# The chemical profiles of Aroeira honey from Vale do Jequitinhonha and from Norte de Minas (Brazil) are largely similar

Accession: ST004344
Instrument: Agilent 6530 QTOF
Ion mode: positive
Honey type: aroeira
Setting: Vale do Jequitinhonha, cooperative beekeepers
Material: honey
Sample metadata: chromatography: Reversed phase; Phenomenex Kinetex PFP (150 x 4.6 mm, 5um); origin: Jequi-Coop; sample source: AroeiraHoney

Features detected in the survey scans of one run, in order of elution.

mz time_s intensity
525.657 158 2.5e3
511.122 158 1.6e3
784.299 158 1.5e3
120.091 158 1.4e3
1110.852 158 1.2e3
711.198 158 1.1e3
1063.265 159 4.1e3
184.095 159 3.1e3
1047.291 159 2.8e3
1083.266 159 1.4e3
517.667 159 1.1e3
280.093 159 3.3e3
688.217 159 1.4e3
1361.929 159 1.2e3
1085.258 159 1.2e3
615.184 159 1.2e3
288.108 160 3.6e3
705.186 160 2.9e3
379.033 160 2.3e3
337.107 160 1.5e3
511.169 160 1.2e3
345.101 160 1.2e3
606.687 160 1.1e3
508.164 160 4.3e3
305.084 160 4.2e3
307.012 160 3.7e3
439.054 160 2.7e3
305.136 160 2.7e3
282.108 160 2.1e3
901.214 160 1.9e3
358.150 160 1.8e3
548.156 160 1.7e3
275.998 160 1.4e3
221.020 160 1.4e3
387.038 160 1.3e3
180.087 160 1.3e3
407.106 160 1.3e3
549.094 160 1.2e3
443.183 160 1.2e3
423.081 160 1.2e3
381.138 161 4.1e3
287.124 161 1.9e3
392.155 161 1.9e3
142.086 161 1.8e3
124.075 161 1.7e3
577.108 161 1.7e3
304.103 161 1.6e3
513.120 161 1.5e3
279.040 161 1.5e3
469.064 161 1.4e3
526.151 161 1.3e3
761.233 161 1.2e3
445.122 161 1.1e3
441.088 161 1.1e3
205.082 161 5.1e3
614.181 161 4.8e3
547.145 161 4.6e3
306.153 161 3.9e3
397.043 161 3.7e3
264.077 161 3.7e3
396.186 161 3.5e3
416.166 161 3.3e3
379.175 161 3.0e3
174.113 161 2.9e3
169.064 161 2.8e3
187.072 161 2.6e3
188.091 161 2.6e3
114.091 161 2.4e3
394.172 161 2.3e3
398.158 161 2.2e3
425.110 161 2.2e3
273.076 161 2.2e3
370.086 161 2.1e3
274.129 161 2.0e3
369.031 161 1.9e3
346.110 161 1.7e3
170.081 161 1.5e3
101.024 161 1.5e3
365.057 161 1.4e3
336.167 161 1.3e3
255.072 161 1.2e3
721.146 161 1.1e3
540.229 161 1.1e3
354.107 162 4.0e3
261.029 162 3.9e3
264.144 162 3.6e3
277.051 162 3.0e3
126.091 162 3.0e3
158.082 162 2.9e3
289.001 162 2.7e3
190.107 162 2.6e3
243.016 162 1.8e3
271.040 162 1.5e3
109.066 162 1.4e3
349.072 162 5.1e3
502.153 162 4.9e3
664.206 162 4.2e3
579.100 162 4.0e3
156.102 162 2.9e3
245.052 162 2.8e3
533.153 162 2.5e3
331.061 162 2.5e3
199.020 162 2.4e3
146.117 162 2.2e3
318.153 162 2.1e3
641.103 162 1.9e3
361.083 162 1.8e3
168.958 162 1.6e3
434.122 162 1.5e3
657.072 162 1.5e3
282.070 162 1.4e3
174.044 162 1.4e3
127.071 162 1.4e3
264.575 162 1.3e3
152.069 162 1.3e3
129.053 162 1.2e3
184.093 162 1.2e3
200.129 162 1.2e3
279.003 162 1.1e3
198.969 163 4.7e3
247.040 163 4.0e3
293.171 163 2.4e3
321.051 163 2.3e3
247.081 163 1.7e3
581.099 163 1.6e3
139.095 163 1.4e3
146.054 163 1.4e3
433.020 163 3.2e3
229.029 163 2.0e3
136.044 163 1.9e3
283.040 163 1.7e3
176.967 163 1.5e3
273.027 163 1.3e3
201.040 163 1.2e3
116.107 163 1.2e3
182.997 164 4.2e3
152.986 164 3.2e3
146.023 164 3.0e3
319.099 164 3.0e3
759.163 164 2.2e3
205.031 164 1.8e3
152.023 164 1.6e3
211.020 164 1.6e3
332.969 164 1.5e3
302.141 164 1.3e3
186.076 164 1.3e3
106.065 164 4.9e3
219.018 164 3.9e3
167.023 164 3.1e3
112.076 164 2.7e3
122.097 164 2.1e3
495.021 164 2.0e3
198.045 164 1.3e3
280.098 164 1.3e3
174.969 165 4.9e3
337.022 165 2.3e3
301.051 165 1.9e3
350.076 165 1.1e3
298.110 165 1.1e3
234.990 165 3.7e3
597.110 165 2.4e3
265.022 165 1.8e3
144.022 165 1.4e3
231.018 165 1.3e3
530.166 165 1.3e3
275.995 165 1.2e3
184.973 165 1.1e3
126.948 166 4.6e3
169.008 166 4.5e3
187.018 166 3.7e3
291.040 166 2.9e3
124.991 166 2.9e3
585.117 166 1.1e3
599.110 166 1.1e3
295.011 166 2.8e3
171.022 166 1.9e3
126.970 166 1.6e3
110.069 166 1.3e3
140.024 166 1.2e3
161.028 167 2.7e3
101.008 167 2.0e3
183.050 167 1.8e3
273.071 167 1.6e3
435.020 167 1.4e3
163.061 167 1.2e3
435.131 167 1.1e3
230.102 167 2.4e3
175.021 167 1.7e3
110.012 167 1.6e3
159.023 167 1.6e3
441.181 167 1.2e3
123.043 167 1.1e3
286.093 168 3.3e3
307.062 168 3.3e3
608.190 168 2.1e3
131.017 168 1.6e3
300.977 168 1.5e3
274.092 168 1.4e3
183.022 168 1.3e3
318.129 168 1.2e3
114.948 168 4.2e3
185.040 168 3.3e3
173.029 168 3.1e3
137.018 168 2.2e3
156.022 168 1.7e3
417.049 168 1.6e3
208.100 168 1.4e3
577.151 168 1.3e3
116.108 168 1.2e3
189.008 169 4.8e3
249.030 169 2.8e3
608.194 169 2.1e3
114.998 169 2.1e3
158.080 169 2.0e3
266.074 169 1.9e3
204.979 169 1.8e3
248.115 169 1.6e3
293.072 169 1.4e3
215.016 169 1.3e3
427.075 169 1.2e3
139.039 170 4.8e3
125.020 170 4.7e3
319.101 170 3.6e3
230.054 170 3.2e3
415.102 170 3.0e3
128.986 170 2.6e3
465.068 170 2.6e3
422.165 170 2.3e3
241.028 170 2.2e3
295.061 170 2.1e3
325.022 170 2.0e3
170.034 170 1.9e3
627.120 170 1.6e3
156.959 170 1.4e3
411.094 170 1.2e3
116.013 170 1.2e3
157.048 170 1.2e3
197.038 170 1.1e3
145.009 170 3.3e3
265.003 170 2.8e3
309.050 170 2.6e3
397.093 170 2.4e3
287.073 170 1.7e3
241.031 170 1.5e3
110.071 170 1.5e3
325.071 170 1.5e3
467.064 170 1.2e3
110.048 171 3.6e3
321.116 171 3.5e3
185.037 171 3.3e3
176.033 171 1.2e3
440.177 171 5.0e3
140.986 171 3.1e3
133.050 171 2.0e3
390.138 172 2.4e3
557.150 172 1.4e3
303.070 172 1.1e3
319.144 172 1.1e3
275.994 172 1.1e3
106.065 172 4.5e3
296.125 172 3.4e3
109.043 172 2.7e3
319.062 172 2.2e3
279.074 172 1.5e3
234.147 172 1.3e3
201.044 172 1.1e3
198.048 172 1.1e3
280.063 173 2.2e3
361.086 173 2.0e3
122.096 173 2.0e3
199.033 173 1.7e3
436.060 173 1.3e3
279.162 173 1.3e3
259.084 173 1.6e3
335.129 173 1.4e3
261.028 173 1.4e3
293.171 173 1.1e3
179.067 173 1.1e3
120.055 174 1.9e3
279.159 174 1.5e3
137.017 174 1.2e3
124.039 174 2.7e3
279.039 174 2.3e3
333.079 174 2.2e3
203.094 174 2.2e3
127.072 174 1.7e3
143.081 174 1.4e3
306.153 174 1.3e3
141.009 174 1.1e3
289.048 175 1.6e3
249.038 175 1.6e3
399.081 175 1.5e3
479.049 175 1.2e3
158.117 175 1.2e3
250.088 175 1.1e3
183.049 175 1.1e3
218.073 175 1.1e3
313.102 175 2.3e3
350.114 175 1.5e3
309.049 175 1.3e3
280.137 176 3.6e3
203.097 176 2.4e3
212.056 176 1.7e3
149.060 176 1.4e3
230.105 176 1.3e3
451.031 176 2.4e3
237.153 176 1.9e3
160.097 176 1.5e3
453.029 176 1.4e3
276.078 176 1.3e3
217.124 176 1.3e3
437.056 177 2.8e3
347.152 177 2.2e3
302.145 177 1.8e3
274.090 177 1.6e3
280.996 177 1.6e3
289.053 177 1.5e3
180.066 177 1.3e3
383.077 177 1.2e3
176.969 177 1.1e3
297.128 177 1.1e3
219.019 177 3.4e3
272.964 177 1.9e3
437.126 177 1.7e3
110.011 177 1.3e3
327.119 177 1.3e3
185.003 177 1.2e3
142.993 178 1.6e3
273.107 178 1.6e3
361.070 178 1.3e3
224.096 178 1.3e3
204.087 178 1.2e3
225.035 178 1.1e3
322.150 178 1.7e3
241.028 178 1.5e3
212.926 178 1.3e3
112.993 178 1.1e3
114.059 178 1.1e3
232.130 179 3.5e3
247.079 179 2.9e3
305.135 179 2.1e3
130.993 179 2.1e3
150.076 179 1.8e3
142.087 179 1.5e3
129.006 179 1.2e3
271.084 179 1.1e3
287.124 179 1.1e3
316.994 179 3.2e3
259.079 179 2.6e3
497.057 180 3.1e3
393.101 180 2.2e3
244.942 180 1.5e3
288.145 180 1.1e3
288.108 180 2.0e3
233.032 180 1.4e3
460.204 180 1.2e3
336.096 181 1.5e3
361.114 181 1.2e3
479.046 181 1.1e3
333.115 181 2.0e3
302.084 181 2.0e3
252.956 181 1.7e3
258.135 181 1.1e3
126.969 182 1.8e3
154.096 182 1.3e3
333.075 182 1.3e3
158.080 182 1.7e3
290.160 182 1.5e3
180.973 182 1.4e3
146.090 183 4.3e3
310.091 183 1.5e3
259.083 183 1.3e3
427.073 183 1.1e3
265.023 183 4.4e3
172.097 183 4.3e3
144.066 183 4.3e3
254.995 183 1.9e3
395.108 183 1.4e3
202.107 183 1.4e3
437.123 183 1.3e3
158.083 184 1.8e3
207.029 184 1.4e3
342.144 184 1.2e3
261.097 184 4.2e3
232.132 184 2.9e3
361.108 184 1.3e3
288.106 184 1.2e3
205.063 184 1.1e3
281.069 185 2.4e3
377.105 185 2.0e3
114.058 185 1.6e3
301.016 185 1.6e3
143.084 185 1.2e3
263.063 185 1.2e3
332.096 185 1.1e3
377.108 185 2.1e3
249.042 185 1.4e3
239.018 186 1.3e3
258.109 186 1.2e3
382.148 186 1.1e3
